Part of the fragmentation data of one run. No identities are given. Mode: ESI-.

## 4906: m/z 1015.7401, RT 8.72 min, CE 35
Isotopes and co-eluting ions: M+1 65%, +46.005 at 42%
107.1008 11
107.1055 9
112.9848 100
124.9206 13
255.2317 25
262.8555 14
267.0590 15
281.2473 38
330.8778 15
364.7217 15
603.5418 18
677.1105 18

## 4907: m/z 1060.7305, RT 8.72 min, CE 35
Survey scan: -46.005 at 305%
107.0281 16
112.9849 100
152.0379 20
281.2466 46
474.2712 29
549.9351 32
640.6948 31
652.0106 30
1021.9956 34

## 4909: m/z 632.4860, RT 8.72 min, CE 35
153.9973 15
323.9255 14
342.4159 14
356.2793 100
395.3935 15

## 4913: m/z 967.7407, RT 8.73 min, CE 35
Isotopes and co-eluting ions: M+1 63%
140.1839 5
183.0342 7
203.2298 6
255.2315 100
281.2469 28
295.2261 61
297.2418 25
306.9042 7
311.2208 10
417.8183 7
467.5001 7
779.7247 7
788.3280 6

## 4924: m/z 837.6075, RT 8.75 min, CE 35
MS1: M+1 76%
90.0668 37
97.9115 46
123.0458 58
255.2301 100
317.8543 79
425.7627 84
433.9159 100
504.5452 85

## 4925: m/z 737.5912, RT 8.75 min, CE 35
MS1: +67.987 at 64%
90.0412 45
93.0756 54
114.1210 52
129.0540 61
155.9452 82
303.8146 82
382.3661 92
397.1822 94
653.1028 96
668.0589 100
737.5934 93

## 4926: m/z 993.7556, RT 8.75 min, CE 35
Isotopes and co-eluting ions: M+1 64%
124.8956 5
135.8403 5
213.2028 6
228.0381 6
255.2312 12
275.1998 6
279.2299 7
281.2470 100
282.2505 9
285.7470 6
295.2260 40
297.2414 13
312.9549 6
377.2682 8
900.6596 8
956.6138 9

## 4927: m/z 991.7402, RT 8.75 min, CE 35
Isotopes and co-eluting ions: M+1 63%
101.0229 6
103.9937 6
112.9851 12
115.9197 6
209.1169 10
279.2313 31
281.2469 100
282.2507 13
283.2632 15
295.2268 9
501.5494 10
783.2747 11
832.8299 10

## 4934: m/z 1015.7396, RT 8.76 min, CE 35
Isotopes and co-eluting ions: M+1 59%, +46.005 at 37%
99.0037 11
111.0305 15
112.9849 100
121.8373 14
124.8344 18
129.1242 16
168.0224 14
169.8770 17
281.2466 34
871.2186 19
964.5952 19

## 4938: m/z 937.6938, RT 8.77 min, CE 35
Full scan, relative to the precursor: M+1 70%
137.0961 15
179.1064 15
197.1172 17
227.2002 32
238.0691 10
253.2160 49
255.2314 75
281.2468 53
524.5337 10
573.1948 10
584.3545 10
756.0565 11
759.5227 13
773.5901 36
786.5493 12
873.6765 24
891.6204 100
915.4423 11

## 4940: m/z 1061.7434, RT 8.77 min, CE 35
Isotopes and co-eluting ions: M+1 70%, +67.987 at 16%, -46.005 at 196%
107.1036 24
112.9848 100
114.0287 16
117.8727 16
146.9818 24
190.1091 27
281.2469 32
310.2006 26
319.2989 26
322.0518 24
373.4435 29
554.7524 29
645.1085 33
711.3632 32
937.5765 31

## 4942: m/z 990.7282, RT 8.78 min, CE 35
134.0791 8
160.8197 8
179.9435 8
185.7857 8
198.0201 8
200.0247 7
255.2317 10
279.2310 37
280.2349 17
281.2470 100
282.2507 48
288.8582 12
297.3467 8
826.6250 19
836.5103 15
908.6963 10
926.7108 38
990.7278 12

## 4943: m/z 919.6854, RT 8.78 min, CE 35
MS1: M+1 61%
226.9103 4
227.2003 4
255.2315 22
281.2465 6
287.1643 5
609.5081 5
741.6049 100
781.1186 4
800.8771 4
855.6691 12
873.6971 36

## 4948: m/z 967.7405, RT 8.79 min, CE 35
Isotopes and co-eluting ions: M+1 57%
121.0700 9
128.1409 7
132.0061 8
255.2316 100
281.2473 51
283.2630 12
295.2261 51
297.2419 23
319.1335 11
327.2153 14
379.0578 11
417.7857 12
433.9987 10
456.9242 10
541.3068 10
711.3812 12
769.1180 13
850.0736 13

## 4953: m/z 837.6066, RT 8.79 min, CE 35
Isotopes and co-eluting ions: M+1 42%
102.0166 16
108.9218 22
113.9404 23
115.0570 20
127.9226 22
152.1938 31
190.9684 27
194.0247 32
209.8146 31
221.0834 33
255.2312 66
256.2353 30
281.2466 62
757.1182 35
793.6404 100

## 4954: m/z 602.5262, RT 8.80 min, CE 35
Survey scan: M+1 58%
91.7085 8
102.2283 7
109.1967 7
109.3793 8
115.4502 7
145.7414 7
171.2251 7
173.4057 100
247.3982 8
307.3693 8
342.5013 8
375.6794 7
379.3828 8

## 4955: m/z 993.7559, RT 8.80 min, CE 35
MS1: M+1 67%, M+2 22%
139.8484 8
161.8728 7
190.8038 8
255.2317 20
281.2471 100
283.2634 20
293.2112 14
295.2262 43
297.2416 16
301.9366 8
303.0777 8
338.9886 8
503.0473 9
561.0900 8
568.0986 9
686.1739 9
799.7761 8
839.4257 10

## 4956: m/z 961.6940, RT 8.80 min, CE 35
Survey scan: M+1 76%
105.0236 9
129.9376 11
137.0611 12
140.0113 12
222.1196 17
253.2162 32
255.2317 100
279.2313 37
281.2475 63
352.0737 18
367.1843 15
809.7953 21
811.6417 33
885.5289 19
897.6800 58
911.5521 20
915.6966 26

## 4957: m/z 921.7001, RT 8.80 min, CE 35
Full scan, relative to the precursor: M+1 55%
158.9739 12
226.1784 15
255.2316 34
281.2473 20
296.9009 14
343.9208 15
351.2838 14
393.8740 15
647.7964 16
742.6079 30
743.6057 100
875.7007 48
897.2435 18

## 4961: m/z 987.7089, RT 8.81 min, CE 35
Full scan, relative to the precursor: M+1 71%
219.1373 11
237.1484 15
253.2162 12
255.2315 17
279.2313 60
281.2469 100
411.2632 9
732.0977 9
796.2134 9
805.1965 8
837.6574 25
865.6522 19
895.0103 9
903.2780 8
923.6931 60
940.4623 9
941.6895 13
941.7816 53

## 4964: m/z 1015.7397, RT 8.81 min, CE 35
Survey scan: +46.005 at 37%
112.9849 9
281.2466 7
809.6652 5
882.0687 4
971.7184 100

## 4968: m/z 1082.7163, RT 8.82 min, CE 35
112.9850 40
147.1331 26
150.9986 30
302.7340 36
357.0180 36
421.4489 35
512.1281 36
638.6688 39
794.5469 37
855.2856 37
970.7173 100
1022.3669 41

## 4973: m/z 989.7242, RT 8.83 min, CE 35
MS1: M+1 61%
255.2315 9
279.2315 30
281.2470 100
282.2504 6
579.2360 4
643.4563 5
647.2512 5
825.6172 8
907.7013 10
925.7061 29
943.6150 5
943.7920 6

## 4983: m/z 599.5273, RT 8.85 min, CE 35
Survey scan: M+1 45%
138.9946 25
335.9534 28
387.2383 25
418.9196 22
431.4066 26
463.2716 100
507.8604 23
553.3222 71

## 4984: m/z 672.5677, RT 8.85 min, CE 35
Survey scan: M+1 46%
108.9295 79
138.8189 77
347.3824 84
365.0899 85
494.3103 99
501.7375 88
550.0720 100

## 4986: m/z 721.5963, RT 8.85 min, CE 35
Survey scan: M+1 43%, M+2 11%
86.0285 8
95.0506 9
97.0660 36
107.0425 9
131.0829 8
159.0660 12
188.8884 7
281.2491 9
293.8287 8
457.3559 25
675.5698 11
721.6005 100

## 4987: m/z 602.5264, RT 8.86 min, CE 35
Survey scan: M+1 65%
102.0052 86
106.9529 100
150.0170 83
161.8882 78
193.0844 76
256.9742 89
552.8572 86

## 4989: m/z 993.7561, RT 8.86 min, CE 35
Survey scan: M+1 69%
129.9243 7
163.1652 8
202.9809 10
255.2319 20
256.2204 10
280.8572 10
281.2469 100
283.2625 37
295.2263 23
311.2194 13
327.2145 10
348.9189 10
377.4503 10
533.0773 11
542.0869 11
705.9698 11
902.7137 18
947.7078 18

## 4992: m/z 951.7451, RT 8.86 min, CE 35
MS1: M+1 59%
102.9854 21
107.1167 19
107.1216 28
124.9444 26
172.9241 30
208.8406 30
223.2585 30
240.8231 34
255.2315 100
281.2472 62
737.5184 37
820.8915 35

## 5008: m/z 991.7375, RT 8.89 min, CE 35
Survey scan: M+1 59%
281.2468 16
621.6000 6
783.6476 5
945.7026 100

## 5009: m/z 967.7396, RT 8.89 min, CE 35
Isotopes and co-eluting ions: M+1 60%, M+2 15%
98.9756 10
102.0132 11
119.1126 13
134.8828 14
148.9404 17
244.8059 20
255.2317 69
281.2473 100
285.6949 14
376.7828 16
409.1900 17
574.2922 17
867.6534 17
967.7252 36

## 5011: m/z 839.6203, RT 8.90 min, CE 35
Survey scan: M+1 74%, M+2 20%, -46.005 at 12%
121.0560 28
121.9914 27
137.0964 40
170.1637 33
208.1392 33
228.1032 35
255.2316 100
281.2465 75
304.1160 35
569.7813 39

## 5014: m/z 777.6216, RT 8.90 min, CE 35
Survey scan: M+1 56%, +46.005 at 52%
111.0808 81
126.0583 4
161.2023 4
163.2011 4
173.0809 18
229.1067 8
247.1172 24
269.2473 6
281.2469 56
283.2626 52
452.7106 5
511.3622 52
513.3776 55
589.5387 5
599.4873 22
683.1793 6
731.5859 14
777.6216 100

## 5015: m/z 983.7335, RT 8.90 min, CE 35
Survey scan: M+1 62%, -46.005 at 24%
140.0710 7
145.9931 7
171.1014 10
191.9664 8
205.1092 7
255.2315 100
263.2318 8
268.9125 9
281.2470 94
307.1900 13
318.7904 9
359.8983 10
456.2466 9
498.7986 9
540.3798 9
819.6386 9
860.0290 9
901.7106 13

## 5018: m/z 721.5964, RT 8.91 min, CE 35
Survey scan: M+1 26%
87.9400 33
88.0108 29
150.9957 27
152.9003 31
181.0317 33
324.2414 29
457.3529 35
721.6015 100

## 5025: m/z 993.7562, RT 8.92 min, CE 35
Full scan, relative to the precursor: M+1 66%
99.9528 5
112.9849 35
140.8760 6
145.1758 8
187.9955 9
255.2313 17
264.0893 9
281.2470 100
283.2626 53
293.2109 21
295.2267 18
297.2417 16
367.9568 10
509.1084 9
797.6492 21
947.7053 22

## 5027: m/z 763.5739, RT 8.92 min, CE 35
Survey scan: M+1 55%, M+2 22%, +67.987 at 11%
611.5026 4
627.5181 24
628.5215 22
629.5203 100
701.5618 4
703.5382 11
719.3745 5
719.5706 92

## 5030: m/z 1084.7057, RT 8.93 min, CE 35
112.9849 63
200.8231 52
322.9065 68
970.7186 100

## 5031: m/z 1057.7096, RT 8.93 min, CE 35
112.9849 100
120.0047 47
214.8085 50
244.9714 46
252.8192 51
320.8041 54
360.9808 57
391.9189 58
405.9037 55
454.0265 54
552.3799 61
567.2651 59
640.1436 57
944.6959 99

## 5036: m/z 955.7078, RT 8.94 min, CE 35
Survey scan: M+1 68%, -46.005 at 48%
128.8985 5
180.9547 6
255.2315 18
281.2466 8
289.3306 8
397.3405 8
442.9363 7
443.3315 7
777.5428 51
802.5624 8
819.5811 28
838.5170 8
909.6461 100

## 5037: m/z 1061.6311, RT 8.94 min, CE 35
104.1192 18
112.9849 100
113.8741 20
124.8708 21
141.1735 20
162.9428 20
193.7714 21
263.8296 30
417.2281 37
632.4520 31
944.5611 31

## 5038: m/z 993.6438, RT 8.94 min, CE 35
112.9849 92
147.1859 9
161.0454 10
177.0234 11
180.9720 21
186.1842 11
188.8435 10
255.2317 19
281.2471 100
283.2624 38
295.2257 23
361.0302 12
437.1682 13
601.1973 12
623.3243 13
633.9235 13
797.6506 98
947.7036 21

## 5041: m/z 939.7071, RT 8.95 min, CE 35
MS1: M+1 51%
141.9004 13
145.9999 16
233.1734 19
242.0356 18
253.2158 41
255.2316 99
255.2457 19
281.2468 53
294.1112 20
301.7420 20
417.1792 20
496.0061 23
516.3344 20
761.4216 49
801.5767 20
893.6209 100

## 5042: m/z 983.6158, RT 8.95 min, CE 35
146.8473 9
153.8219 8
165.0903 8
176.0651 9
193.2200 10
194.0237 11
255.2315 77
281.2470 100
299.2404 11
343.2093 10
534.0311 11
689.6818 11
761.6418 10
782.5438 12
797.6464 18
819.6296 12
901.7128 14
938.4819 11

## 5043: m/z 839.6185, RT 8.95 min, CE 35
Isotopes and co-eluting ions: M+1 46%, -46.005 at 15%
162.0144 28
173.0147 35
180.0570 30
199.0966 31
255.2311 91
256.0994 31
281.2473 100
285.1981 35
287.0870 32
291.1819 37
329.3412 40
330.2576 31
337.0868 36
446.4897 40
539.9353 41
557.3495 35
578.1609 41
793.6182 37

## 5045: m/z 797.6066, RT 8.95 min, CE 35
111.0810 40
124.9217 15
131.8479 15
169.1214 17
183.0290 16
232.7455 17
255.2311 35
283.2635 43
300.2423 18
310.9724 21
336.9213 19
513.3788 28
576.5362 21
619.4057 76
730.7120 20
751.5013 47
751.6054 100
779.6841 22

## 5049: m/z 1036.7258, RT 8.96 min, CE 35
102.0606 29
112.9850 100
117.9483 26
126.8985 30
130.0666 29
132.8222 30
151.0960 32
181.1257 37
190.2429 36
200.0083 39
211.9300 43
216.1622 41
281.2473 46
393.7899 43
630.0634 52
646.8031 44
964.4171 62

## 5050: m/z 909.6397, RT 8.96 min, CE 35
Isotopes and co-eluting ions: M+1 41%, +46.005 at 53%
96.9594 100
96.9689 50
150.8790 31
154.8660 31
176.9691 38
191.8730 56
227.0072 39
227.8390 36
269.7595 41
281.2485 49
591.6419 43
909.6351 78

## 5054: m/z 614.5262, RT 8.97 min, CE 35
107.0145 92
169.0222 75
272.7293 77
515.3246 100
601.8713 94

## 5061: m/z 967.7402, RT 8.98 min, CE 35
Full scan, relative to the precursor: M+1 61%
112.9848 18
151.8704 4
179.0783 4
196.0862 4
209.1171 24
255.2312 100
281.2469 100
288.9641 5
291.1938 8
309.2060 13
321.3710 7
327.2157 11
434.3994 5
748.6611 6
771.6332 12
803.6358 7
833.7352 7
883.7264 6

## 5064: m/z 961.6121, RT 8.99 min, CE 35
107.0242 6
118.1569 6
123.9837 7
124.8350 6
146.9602 47
174.9551 100
253.9195 8
281.2468 12
341.3824 9
501.7695 10
576.0771 9
636.2213 10
646.6335 12
897.6717 18
915.6973 13

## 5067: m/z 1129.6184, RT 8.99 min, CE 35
111.1027 47
112.0623 56
124.8965 73
137.9379 59
258.1524 96
359.2522 95
573.4448 83
658.4232 85
832.5871 100
868.7255 79
924.1057 99

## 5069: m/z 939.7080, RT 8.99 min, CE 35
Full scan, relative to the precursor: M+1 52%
97.0079 9
112.9017 14
124.9188 15
146.9964 16
168.0679 18
186.1219 18
255.2313 100
281.2472 24
333.8660 20
364.3183 20
474.4957 21
506.3932 21
629.3240 30
761.4234 35
893.6223 81

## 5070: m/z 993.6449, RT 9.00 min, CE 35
112.9848 41
139.9378 4
188.8019 5
207.9928 6
209.1165 8
213.1968 5
281.2469 100
282.2500 6
283.2622 11
291.1943 8
309.2050 6
319.7606 5
362.8328 5
412.0346 5
496.3791 5
679.5101 6
797.6505 35
963.2736 6

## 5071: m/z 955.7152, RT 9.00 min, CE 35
112.8546 5
158.8794 6
159.0496 6
160.1448 7
170.0232 7
238.9231 7
255.2315 14
387.3879 8
488.3666 8
544.3281 8
777.5400 46
819.5801 44
909.6452 100

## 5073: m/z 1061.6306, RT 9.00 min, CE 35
104.0542 14
112.9848 100
137.9449 22
140.9126 21
221.7727 24
321.1790 24
395.2764 25
492.1279 30
815.9371 25
1015.8238 34

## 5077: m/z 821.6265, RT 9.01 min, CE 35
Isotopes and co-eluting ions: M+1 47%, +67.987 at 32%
168.0420 10
771.6352 100

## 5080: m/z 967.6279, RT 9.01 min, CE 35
107.0178 7
112.9849 49
118.9704 5
155.1068 9
171.1017 7
192.8840 5
209.1170 18
255.2316 81
274.8845 6
281.2470 100
291.1949 12
309.2056 9
327.2166 10
389.3181 6
415.4064 6
717.0156 8
771.6359 38
803.6319 9

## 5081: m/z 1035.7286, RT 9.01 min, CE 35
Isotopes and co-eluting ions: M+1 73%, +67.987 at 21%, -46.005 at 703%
100.0800 12
109.8953 13
112.9849 100
118.1467 13
124.8672 16
176.8156 17
190.1952 17
218.0688 18
227.9378 20
328.2082 18
386.1411 22
396.8847 21
483.7734 22
545.4014 25
661.6633 20
857.0878 22

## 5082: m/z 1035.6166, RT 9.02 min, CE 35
112.9848 100
122.8484 11
147.8529 13
188.7876 16
275.0309 14
281.2468 17
592.0670 17
900.1599 21
1021.5590 17

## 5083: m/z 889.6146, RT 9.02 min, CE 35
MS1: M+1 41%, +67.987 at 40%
92.1190 25
102.9561 69
109.0723 30
147.8864 36
208.0551 47
408.4571 49
422.8283 51
767.0701 59
771.6369 100

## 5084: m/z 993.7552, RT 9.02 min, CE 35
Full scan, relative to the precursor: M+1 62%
112.9847 17
155.1070 4
209.1170 8
255.2313 7
281.2469 100
282.2501 5
283.2627 10
291.1941 6
309.2054 9
327.2160 6
797.6522 13
911.7302 5

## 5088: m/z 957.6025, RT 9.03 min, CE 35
107.0223 20
129.1447 19
184.0918 29
255.2320 100
281.2475 37
323.2340 24
326.2847 28
361.8593 28
395.0677 30
560.3285 26
564.3014 26
640.0876 34
660.6034 28
688.0433 28
715.2888 29
748.3434 30
779.5316 42
911.6445 37

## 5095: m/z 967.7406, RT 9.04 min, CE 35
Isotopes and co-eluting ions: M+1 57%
112.9849 43
112.9886 7
151.8840 8
155.1068 16
168.0426 9
171.1023 11
180.9718 18
201.8687 10
209.1172 26
210.1209 11
247.8562 9
255.2314 100
256.2349 36
258.0915 9
281.2471 93
282.2504 51
575.7955 10
772.6381 34

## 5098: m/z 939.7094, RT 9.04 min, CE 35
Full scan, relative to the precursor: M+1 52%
102.1391 18
107.0880 21
123.0532 19
123.1109 19
154.9011 22
181.1429 22
253.2161 34
255.2313 100
258.1589 28
281.2478 48
289.9228 28
344.7827 34
432.5319 28
616.0124 31
761.4186 37
769.9014 28
832.3633 28
893.6226 94

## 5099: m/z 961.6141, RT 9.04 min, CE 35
118.9656 10
146.9603 48
166.8031 5
174.9550 100
200.8687 5
253.9872 5
255.2316 13
281.2461 15
322.2232 6
431.4434 6
441.4883 6
496.3244 6
650.1382 6
915.6996 7
921.3058 7

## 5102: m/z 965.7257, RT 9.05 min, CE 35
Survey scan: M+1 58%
173.8852 7
178.9478 10
205.1626 7
253.2162 10
255.2315 97
256.2353 12
279.2313 14
281.2470 100
282.2505 16
307.1894 15
327.2150 10
459.6742 8
561.6055 9
628.1012 9
763.6090 9
801.6167 10
901.7076 23
919.7116 9

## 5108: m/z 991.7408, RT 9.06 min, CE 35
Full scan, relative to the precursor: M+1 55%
255.2314 14
279.2296 6
281.2470 100
282.2505 19
283.2558 7
308.2291 6
324.1500 6
325.1998 7
327.2148 6
332.7102 6
399.2492 6
714.3889 7
794.3994 7
841.6552 6
903.7469 6
909.7050 14
923.5984 7
927.7274 13

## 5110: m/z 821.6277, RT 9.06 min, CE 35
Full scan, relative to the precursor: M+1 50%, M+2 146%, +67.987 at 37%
168.0419 15
771.6349 100

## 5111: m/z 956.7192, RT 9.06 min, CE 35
116.8584 13
141.9804 14
193.2151 16
255.2312 100
283.0485 19
387.8497 21
604.8712 19
779.5415 42
821.5840 32
901.4333 23
911.6451 75

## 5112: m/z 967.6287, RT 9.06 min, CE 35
112.9850 23
130.9076 5
132.1340 6
137.0965 9
155.1068 18
209.1169 18
255.2315 89
281.2469 100
284.9062 7
291.1954 8
292.3102 6
327.2151 12
435.3463 8
642.5184 8
682.5162 8
771.6309 11
792.4181 7
803.6363 12

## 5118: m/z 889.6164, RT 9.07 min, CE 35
101.8872 40
102.9562 100
124.8516 55
183.9071 65
199.0212 63
208.8465 71
210.9934 75
254.7543 67
323.1540 76
361.1144 79
375.2435 78
832.3755 83

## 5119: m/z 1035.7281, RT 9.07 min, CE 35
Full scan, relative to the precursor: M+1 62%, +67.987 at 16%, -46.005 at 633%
100.0734 11
112.9849 100
164.0995 15
211.1673 16
228.1497 16
253.0182 18
288.8407 19
288.8592 21
548.0656 20

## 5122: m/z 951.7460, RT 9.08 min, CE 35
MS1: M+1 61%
99.9918 21
153.0767 33
159.8582 43
189.1313 35
255.2309 87
281.2475 100
283.2243 37
291.1546 34
310.9906 35
335.3463 37
472.1337 37
517.8559 40
521.4744 41
854.1525 49
925.0058 40

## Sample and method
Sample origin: Homo sapiens
Acquired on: Obitrap ID-X Tribrid
Material: tibial bone
Method: HILIC, negative ESI, metabolomics
Time: 2-10 days (fresh, pre-placement)
Clinical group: deceased body donor
Decomposition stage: Fresh
Title: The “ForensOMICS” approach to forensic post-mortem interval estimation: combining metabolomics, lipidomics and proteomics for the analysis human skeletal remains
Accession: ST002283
